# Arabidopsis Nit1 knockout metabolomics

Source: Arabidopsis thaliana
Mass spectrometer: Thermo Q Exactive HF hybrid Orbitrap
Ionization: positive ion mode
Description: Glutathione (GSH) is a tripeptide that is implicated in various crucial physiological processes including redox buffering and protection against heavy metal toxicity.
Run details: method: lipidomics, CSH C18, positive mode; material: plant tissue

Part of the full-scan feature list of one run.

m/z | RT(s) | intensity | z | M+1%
523.2464 | 113 | 1.6e6 | 1 | 29
337.2014 | 113 | 1.1e6 | 1 | 16
529.3280 | 113 | 8.8e5 | - | -
275.2585 | 113 | 8.8e5 | 1 | 17
572.3955 | 113 | 6.8e5 | - | -
292.2848 | 113 | 5.7e5 | 1 | 19
141.0006 | 113 | 2.6e6 | - | -
163.1331 | 114 | 1.4e6 | - | -
435.2898 | 114 | 8.4e5 | 1 | 36
666.4352 | 114 | 8.0e5 | 1 | 40
770.4617 | 117 | 7.7e5 | 1 | 47
579.3666 | 117 | 2.0e6 | 1 | 37
602.4436 | 117 | 1.7e6 | 1 | 39
574.4112 | 117 | 1.6e6 | 1 | 44
507.2725 | 119 | 1.6e6 | 1 | 28
485.2905 | 119 | 1.5e6 | 1 | 32
141.0006 | 120 | 3.1e6 | - | -
214.1021 | 120 | 1.0e6 | - | -
285.2218 | 120 | 8.9e5 | 1 | 25
149.0236 | 121 | 5.8e6 | - | -
786.4931 | 121 | 8.6e5 | 1 | 49
618.4247 | 121 | 8.1e5 | - | -
306.3007 | 121 | 7.0e5 | 1 | 18
289.2741 | 121 | 6.3e5 | 1 | 15
377.2667 | 122 | 9.7e5 | 1 | 24
756.4452 | 122 | 6.0e5 | 1 | 46
259.2060 | 123 | 2.8e6 | 1 | 18
704.4875 | 124 | 4.0e6 | 1 | 44
530.3485 | 124 | 1.8e6 | 1 | 34
507.2725 | 124 | 1.2e6 | 1 | 32
485.2905 | 124 | 8.9e5 | 1 | 31
502.3170 | 124 | 8.1e5 | 1 | 35
255.2322 | 126 | 1.1e6 | 1 | 18
479.3527 | 126 | 7.9e5 | 1 | 33
537.3559 | 126 | 7.4e5 | 1 | 41
524.3722 | 127 | 6.3e5 | 1 | 28
623.4081 | 127 | 3.3e6 | 1 | 46
646.4848 | 128 | 5.8e5 | 1 | 50
360.3630 | 128 | 8.8e5 | 1 | 26
282.2796 | 128 | 5.9e5 | 1 | 27
372.3113 | 129 | 1.5e6 | 1 | 23
684.4225 | 130 | 1.9e6 | 1 | 35
706.4045 | 130 | 8.7e5 | 1 | 43
355.2848 | 130 | 6.8e5 | 1 | 21
565.4049 | 130 | 2.9e6 | 1 | 45
181.1225 | 130 | 1.5e6 | 1 | 12
163.1331 | 131 | 1.3e6 | - | -
507.2723 | 132 | 7.8e5 | 1 | 34
485.2904 | 132 | 7.0e5 | 1 | 25
376.2638 | 132 | 1.2e6 | - | -
720.4824 | 134 | 1.8e6 | 1 | 41
650.4401 | 134 | 6.0e5 | 1 | 35
623.4079 | 137 | 4.2e6 | 1 | 43
600.4176 | 137 | 4.1e6 | - | -
181.1225 | 137 | 3.1e6 | 1 | 13
646.4844 | 137 | 8.5e5 | 1 | 52
438.3795 | 137 | 8.0e5 | 1 | 23
801.4770 | 137 | 6.3e5 | 1 | 47
394.3533 | 137 | 7.6e5 | 1 | 22
256.2638 | 138 | 4.3e6 | 1 | 18
678.4354 | 138 | 2.0e6 | 1 | 42
507.2723 | 138 | 9.8e5 | 1 | 35
387.2798 | 138 | 8.7e5 | 1 | 29
485.2902 | 138 | 6.9e5 | 1 | 22
700.4174 | 138 | 6.5e5 | 1 | 42
1064.5967 | 138 | 6.4e5 | - | -
350.3268 | 138 | 6.1e5 | 1 | 22
1063.8451 | 139 | 8.0e5 | 1 | 42
530.3485 | 139 | 6.8e5 | 1 | 41
420.3324 | 139 | 2.2e6 | 1 | 25
814.5237 | 139 | 1.2e6 | 1 | 47
324.3628 | 139 | 7.8e5 | 1 | 29
1064.0957 | 140 | 9.2e5 | - | -
1064.3463 | 141 | 7.9e5 | - | -
702.4718 | 141 | 6.5e5 | 1 | 47
312.3629 | 142 | 1.3e6 | 1 | 26
141.0006 | 143 | 3.3e6 | - | -
163.1331 | 143 | 1.6e6 | - | -
424.2640 | 143 | 1.5e6 | 1 | 34
270.3159 | 144 | 1.9e6 | 1 | 19
617.4210 | 144 | 1.4e6 | - | -
681.3668 | 144 | 8.2e5 | 1 | 39
354.3370 | 144 | 6.5e5 | 1 | 34
332.3163 | 144 | 4.2e6 | 1 | 23
337.2717 | 144 | 4.2e6 | 1 | 21
181.1225 | 144 | 3.7e6 | 1 | 14
599.4106 | 144 | 2.5e6 | - | -
772.4771 | 144 | 1.9e6 | 1 | 42
247.2423 | 144 | 1.6e6 | 1 | 15
283.2060 | 144 | 8.9e5 | 2 | 33
794.4593 | 144 | 6.5e5 | 1 | 45
497.3631 | 145 | 1.1e6 | 1 | 37
822.4905 | 145 | 1.0e6 | 1 | 45
415.3001 | 147 | 2.0e6 | 1 | 32
330.3007 | 148 | 5.4e6 | 1 | 23
358.3321 | 148 | 4.9e6 | 1 | 23
335.2561 | 148 | 2.1e6 | 1 | 17
299.2584 | 148 | 8.0e5 | 1 | 17
301.1414 | 149 | 2.2e6 | 1 | 18
214.1021 | 149 | 1.1e6 | - | -
680.4875 | 149 | 3.5e6 | 1 | 36
659.2882 | 150 | 5.2e6 | 1 | 38
724.4113 | 150 | 3.6e6 | 1 | 48
738.4273 | 150 | 1.3e6 | 1 | 38
681.3440 | 150 | 8.8e5 | - | -
758.4613 | 151 | 1.5e6 | 1 | 49
513.3583 | 151 | 1.3e6 | 1 | 36
583.4155 | 151 | 4.8e6 | - | -
565.4049 | 151 | 1.3e6 | 1 | 45
848.5066 | 152 | 9.4e5 | 1 | 45
270.2796 | 153 | 8.0e5 | 1 | 19
377.2297 | 154 | 2.6e6 | 1 | 20
399.3951 | 154 | 8.0e5 | 1 | 22
354.3372 | 154 | 1.8e6 | 1 | 23
376.3193 | 154 | 1.0e6 | 1 | 25
421.2545 | 154 | 8.4e5 | 1 | 20
415.2372 | 154 | 7.3e5 | 1 | 22
336.3265 | 154 | 7.1e5 | 1 | 23
369.2407 | 154 | 6.1e5 | 1 | 20
481.3684 | 154 | 1.1e6 | 1 | 35
521.3609 | 154 | 5.7e5 | 1 | 32
313.2741 | 155 | 2.7e6 | 1 | 20
683.5447 | 155 | 2.5e6 | 1 | 43
745.5153 | 155 | 9.5e5 | 1 | 50
421.3471 | 155 | 6.8e5 | 1 | 38
593.2768 | 155 | 7.5e5 | 1 | 42
131.1626 | 155 | 5.6e5 | - | -
660.4223 | 156 | 2.9e6 | 1 | 35
682.4041 | 156 | 1.1e6 | 1 | 29
674.4640 | 157 | 2.1e6 | 1 | 41
679.4193 | 157 | 2.9e6 | 1 | 47
285.2217 | 157 | 6.3e5 | 1 | 18
695.3931 | 157 | 5.7e5 | 1 | 33
639.4038 | 158 | 8.9e5 | 1 | 50
156.1134 | 158 | 7.3e5 | 1 | 7
150.3535 | 158 | 6.2e5 | - | -
600.4178 | 158 | 2.9e6 | - | -
806.4592 | 158 | 2.9e6 | 1 | 50
828.4410 | 158 | 1.4e6 | 1 | 43
696.4825 | 159 | 2.1e6 | 1 | 37
163.1331 | 160 | 1.5e6 | - | -
419.2775 | 162 | 7.3e5 | 1 | 30
457.3296 | 162 | 5.8e5 | 1 | 34
790.5243 | 165 | 7.6e5 | 1 | 56
794.4980 | 165 | 5.8e5 | 1 | 44
654.4353 | 165 | 5.1e6 | 1 | 38
676.4174 | 165 | 1.6e6 | 1 | 40
698.3993 | 165 | 7.3e5 | 1 | 47
623.4082 | 166 | 2.8e6 | 1 | 42
379.2825 | 166 | 1.2e6 | 1 | 24
646.4847 | 166 | 1.2e6 | 1 | 43
565.4050 | 166 | 9.1e5 | - | -
141.0006 | 166 | 2.6e6 | - | -
678.4719 | 167 | 5.9e5 | 1 | 44
599.4107 | 169 | 2.6e6 | - | -
226.1805 | 170 | 4.5e6 | 1 | 14
408.3091 | 170 | 4.0e6 | 1 | 22
748.4773 | 170 | 3.3e6 | 1 | 44
270.2432 | 170 | 2.2e6 | 1 | 20
214.0804 | 170 | 1.2e6 | - | -
770.4595 | 170 | 8.9e5 | 1 | 48
244.1912 | 170 | 8.7e5 | 1 | 12
208.1701 | 170 | 7.1e5 | - | -
430.3647 | 170 | 6.0e5 | 1 | 36
752.4512 | 170 | 6.5e5 | 1 | 51
441.3009 | 170 | 6.1e5 | 1 | 30
227.2121 | 170 | 5.6e5 | - | -
409.3471 | 171 | 7.8e5 | 1 | 33
567.4209 | 172 | 1.5e6 | 1 | 37
565.4050 | 172 | 6.5e5 | 1 | 38
776.5086 | 172 | 8.7e5 | 1 | 45
636.4247 | 172 | 1.1e6 | 1 | 36
357.3005 | 172 | 8.0e5 | 1 | 24
374.3271 | 172 | 7.9e5 | 1 | 35
156.1134 | 172 | 6.7e5 | - | -
141.0006 | 173 | 3.1e6 | - | -
824.5471 | 174 | 7.6e5 | 1 | 58
623.4082 | 175 | 2.1e6 | - | -
583.4377 | 175 | 7.4e5 | 1 | 31
780.5273 | 175 | 6.9e5 | 1 | 70
801.4780 | 176 | 3.7e6 | 1 | 50
786.4861 | 176 | 2.0e6 | 1 | 29
796.5213 | 176 | 2.0e6 | 1 | 52
802.5242 | 176 | 9.5e5 | 1 | 53
760.4776 | 176 | 8.0e5 | 1 | 44
326.3059 | 177 | 2.6e6 | 1 | 23
518.3697 | 177 | 8.5e5 | 1 | 28
716.4878 | 177 | 6.7e5 | 1 | 44
439.3577 | 177 | 5.8e5 | 1 | 30
850.5219 | 178 | 2.5e6 | 1 | 57
283.2635 | 178 | 1.7e6 | 1 | 24
328.3216 | 178 | 6.1e5 | - | -
783.4668 | 178 | 5.4e6 | 1 | 53
794.5347 | 178 | 2.1e6 | 1 | 48
778.5112 | 178 | 1.1e6 | 1 | 47
473.4321 | 178 | 1.1e6 | 1 | 34
430.3645 | 178 | 1.0e6 | 1 | 26
150.3536 | 178 | 9.0e5 | - | -
181.1225 | 178 | 8.1e5 | - | -
193.1590 | 178 | 6.6e5 | 1 | 9
150.3575 | 178 | 6.1e5 | - | -
491.3525 | 178 | 5.6e5 | - | -
408.3090 | 178 | 4.3e6 | 1 | 29
270.2432 | 178 | 3.7e6 | 1 | 18
209.1541 | 178 | 8.1e5 | - | -
208.1700 | 178 | 7.5e5 | - | -
211.1698 | 178 | 7.2e5 | - | -
227.2120 | 178 | 5.8e5 | - | -
1154.0046 | 179 | 2.7e6 | 3 | 208
310.3110 | 179 | 7.5e5 | 1 | 21
810.5296 | 180 | 2.4e6 | 1 | 54
991.5619 | 180 | 1.4e6 | 1 | 60
975.5662 | 180 | 1.2e6 | 1 | 54
711.5763 | 180 | 1.2e6 | 1 | 56
986.6064 | 180 | 1.2e6 | 1 | 53
435.2703 | 180 | 8.1e5 | 1 | 32
345.3005 | 180 | 4.5e6 | 1 | 22
801.4781 | 180 | 3.3e6 | 1 | 44
362.3271 | 180 | 3.2e6 | 1 | 21
796.5207 | 180 | 1.9e6 | 1 | 48
327.2899 | 180 | 9.7e5 | 1 | 20
792.5190 | 181 | 1.6e6 | 1 | 54
284.2952 | 181 | 7.1e5 | - | -
830.4572 | 182 | 1.5e6 | 1 | 49
163.1331 | 182 | 1.4e6 | - | -
973.5516 | 182 | 9.1e5 | 1 | 56
748.4767 | 183 | 1.0e6 | 1 | 34
583.4375 | 183 | 8.5e5 | - | -
1059.5946 | 183 | 5.5e5 | - | -
1059.8458 | 183 | 9.2e5 | 2 | 90
360.3112 | 183 | 6.9e5 | - | -
796.5521 | 184 | 8.7e5 | 1 | 57
918.6623 | 184 | 6.9e5 | 2 | 144
181.1225 | 184 | 9.3e5 | 1 | 7
150.3536 | 184 | 5.7e5 | - | -
1076.9017 | 185 | 3.6e6 | 3 | 170
1084.2300 | 185 | 5.6e5 | 3 | 180
311.2374 | 185 | 4.5e6 | 1 | 21
352.3944 | 185 | 1.6e6 | 1 | 28
1082.5720 | 185 | 9.4e5 | 3 | 132
797.5183 | 185 | 7.6e5 | - | -
785.4823 | 186 | 5.7e6 | - | -
600.4174 | 186 | 2.2e6 | - | -
780.5270 | 186 | 1.6e6 | 1 | 48
379.2637 | 186 | 3.3e6 | 1 | 22
301.1414 | 186 | 3.3e6 | 1 | 21
599.4106 | 186 | 2.5e6 | - | -
325.3106 | 186 | 1.6e6 | 1 | 21
450.3796 | 186 | 1.5e6 | 1 | 23
363.2688 | 186 | 1.3e6 | 1 | 29
579.4276 | 186 | 7.1e5 | 2 | 59
221.1538 | 186 | 5.8e5 | - | -
854.5559 | 186 | 5.5e5 | 1 | 57
584.4197 | 187 | 3.8e6 | - | -
1060.0966 | 187 | 1.0e6 | - | -
366.2645 | 187 | 7.8e5 | - | -
557.4144 | 187 | 7.3e5 | 2 | 55
437.3432 | 187 | 6.9e5 | 1 | 36
371.4001 | 187 | 6.4e5 | - | -
535.4009 | 187 | 5.5e5 | 2 | 51
214.1015 | 188 | 1.1e6 | - | -
479.2517 | 188 | 2.1e6 | 1 | 27
641.4033 | 188 | 2.1e6 | 1 | 42
489.2807 | 188 | 2.1e6 | 1 | 29
636.4481 | 188 | 1.8e6 | 1 | 46
788.5439 | 188 | 1.1e6 | 1 | 33
420.3690 | 188 | 1.0e6 | - | -
441.3941 | 188 | 8.5e5 | - | -
341.2691 | 188 | 7.5e5 | - | -
403.3424 | 188 | 6.8e5 | 1 | 28
1060.5986 | 188 | 6.6e5 | - | -
483.2634 | 188 | 5.8e5 | 1 | 35
754.4669 | 189 | 2.3e6 | 1 | 45
567.4208 | 189 | 1.2e6 | 1 | 51
655.4192 | 189 | 1.0e6 | 1 | 35
650.4637 | 189 | 7.7e5 | 1 | 59
812.5074 | 189 | 7.4e5 | 1 | 43
708.5185 | 189 | 9.1e5 | 1 | 38
437.2668 | 190 | 4.1e6 | 1 | 22
783.4664 | 190 | 2.5e6 | 1 | 44
485.3612 | 190 | 1.0e6 | - | -
778.5097 | 190 | 7.7e5 | - | -
350.2547 | 190 | 7.3e5 | - | -
819.5969 | 190 | 5.0e6 | 1 | 48
600.4178 | 190 | 3.5e6 | - | -
826.5605 | 190 | 2.6e6 | 1 | 52
1148.6719 | 190 | 1.1e6 | 3 | 189
624.4116 | 190 | 1.0e6 | - | -
786.5292 | 190 | 6.1e5 | 1 | 71
599.4106 | 190 | 1.3e6 | - | -
826.5216 | 191 | 2.3e6 | 1 | 49
822.5659 | 191 | 1.4e6 | 1 | 51
849.4539 | 191 | 6.5e5 | - | -
852.5766 | 192 | 1.9e6 | 1 | 56
359.3163 | 192 | 1.1e6 | - | -
428.7891 | 192 | 6.4e5 | - | -
310.3109 | 192 | 3.1e6 | 1 | 21
828.4942 | 192 | 1.9e6 | - | -
407.3677 | 192 | 6.5e5 | - | -
150.3536 | 192 | 5.7e5 | - | -
385.3108 | 192 | 5.5e5 | - | -
141.0006 | 193 | 3.6e6 | 1 | 7
214.1022 | 193 | 1.2e6 | - | -
216.0948 | 193 | 7.8e5 | - | -
159.0306 | 193 | 6.4e5 | - | -
666.4718 | 193 | 2.8e6 | 1 | 41
688.4539 | 193 | 1.1e6 | 1 | 28
324.2174 | 194 | 3.6e6 | - | -
301.1414 | 194 | 2.4e6 | 1 | 15
722.4767 | 194 | 7.3e5 | 1 | 60
796.5500 | 194 | 3.6e6 | 1 | 49
830.5554 | 194 | 2.5e6 | 1 | 47
436.3427 | 194 | 1.9e6 | 1 | 33
922.5799 | 194 | 1.1e6 | 1 | 59
301.3106 | 194 | 8.7e5 | 1 | 20
834.5251 | 194 | 6.0e5 | 1 | 45
754.4665 | 194 | 5.6e5 | - | -
848.5813 | 194 | 5.0e6 | 1 | 49
812.5447 | 194 | 4.6e6 | 1 | 39
441.7969 | 194 | 2.2e6 | 2 | 39
181.1225 | 194 | 2.2e6 | 1 | 17
783.4670 | 194 | 2.2e6 | - | -
820.5500 | 194 | 2.1e6 | 1 | 54
806.4575 | 194 | 2.1e6 | 1 | 40
190.6196 | 194 | 1.7e6 | - | -
163.1331 | 194 | 1.6e6 | - | -
413.2667 | 194 | 1.5e6 | 1 | 30
433.7993 | 194 | 1.4e6 | 2 | 65
410.7785 | 194 | 1.2e6 | 2 | 54
190.6252 | 194 | 1.1e6 | - | -
527.3375 | 194 | 1.0e6 | 1 | 31
975.5667 | 194 | 9.9e5 | 1 | 40
478.3900 | 194 | 9.6e5 | - | -
190.8704 | 194 | 7.7e5 | - | -
441.3735 | 194 | 5.9e5 | - | -
819.4441 | 195 | 8.4e5 | 1 | 51
778.5094 | 195 | 6.1e5 | - | -
1071.5697 | 195 | 5.5e5 | 3 | 148
829.5088 | 195 | 4.0e6 | 1 | 43
600.4176 | 196 | 5.3e6 | - | -
794.5345 | 196 | 3.8e6 | 1 | 50
489.3135 | 196 | 2.3e6 | - | -
810.5283 | 196 | 1.7e6 | 1 | 46
822.5270 | 196 | 1.1e6 | 1 | 43
365.3241 | 196 | 1.0e6 | - | -
140.0684 | 196 | 9.0e5 | - | -
298.3110 | 196 | 8.5e5 | - | -
568.4243 | 196 | 7.3e5 | - | -
611.4678 | 196 | 2.5e6 | 1 | 52
808.5579 | 196 | 2.3e6 | 1 | 49
557.4436 | 196 | 1.7e6 | 2 | 78
736.5982 | 196 | 8.3e5 | 2 | 106
267.2686 | 196 | 4.7e6 | 1 | 24
397.2718 | 196 | 4.4e6 | 1 | 24
780.5256 | 196 | 3.1e6 | 1 | 39
682.4671 | 196 | 2.8e6 | 1 | 53
773.5198 | 196 | 1.7e6 | 1 | 43
285.2793 | 196 | 1.3e6 | - | -
249.2580 | 196 | 5.8e5 | - | -
772.5130 | 197 | 1.1e6 | - | -
589.4106 | 197 | 9.0e5 | 1 | 41
788.5086 | 197 | 5.5e6 | 1 | 54
813.5128 | 197 | 3.9e6 | 1 | 49
214.0779 | 197 | 1.6e6 | - | -
776.5088 | 197 | 1.6e6 | 1 | 49
420.7738 | 197 | 8.5e5 | 2 | 52
412.7764 | 197 | 7.0e5 | 2 | 42
420.2906 | 197 | 6.5e5 | - | -
736.4931 | 198 | 2.3e6 | 1 | 44
798.5665 | 198 | 2.2e6 | 1 | 45
787.4971 | 198 | 1.1e6 | - | -
790.5601 | 198 | 9.6e5 | - | -
758.4742 | 198 | 9.1e5 | 1 | 68
744.5188 | 198 | 8.5e5 | - | -
801.5770 | 198 | 5.6e5 | 1 | 40
811.4982 | 198 | 4.7e6 | 1 | 47
567.4207 | 198 | 2.5e6 | 1 | 35
336.3266 | 198 | 1.4e6 | 1 | 34
449.2858 | 198 | 8.3e5 | - | -
856.5717 | 198 | 8.1e5 | 1 | 55
262.2534 | 198 | 7.8e5 | - | -
817.4728 | 199 | 7.5e5 | 1 | 40
815.5291 | 200 | 9.4e5 | 1 | 52
441.7970 | 200 | 6.9e5 | 2 | 85
730.4672 | 200 | 2.4e6 | 1 | 40
628.1962 | 200 | 1.9e6 | 1 | 49
882.5873 | 200 | 1.3e6 | 1 | 56
788.5448 | 200 | 7.6e5 | - | -
752.4482 | 200 | 5.6e5 | 1 | 55
394.2957 | 201 | 3.2e6 | 1 | 31
399.2513 | 201 | 1.5e6 | 1 | 25
422.3271 | 201 | 1.1e6 | 1 | 24
177.0913 | 201 | 6.3e5 | 1 | 9
479.3528 | 201 | 3.3e6 | 1 | 32
413.3420 | 201 | 1.8e6 | 1 | 29
519.3455 | 201 | 1.0e6 | 1 | 42
542.4217 | 201 | 6.7e5 | - | -
419.3316 | 201 | 5.8e5 | - | -
401.3421 | 202 | 1.2e6 | 1 | 24
312.3265 | 202 | 8.1e5 | - | -
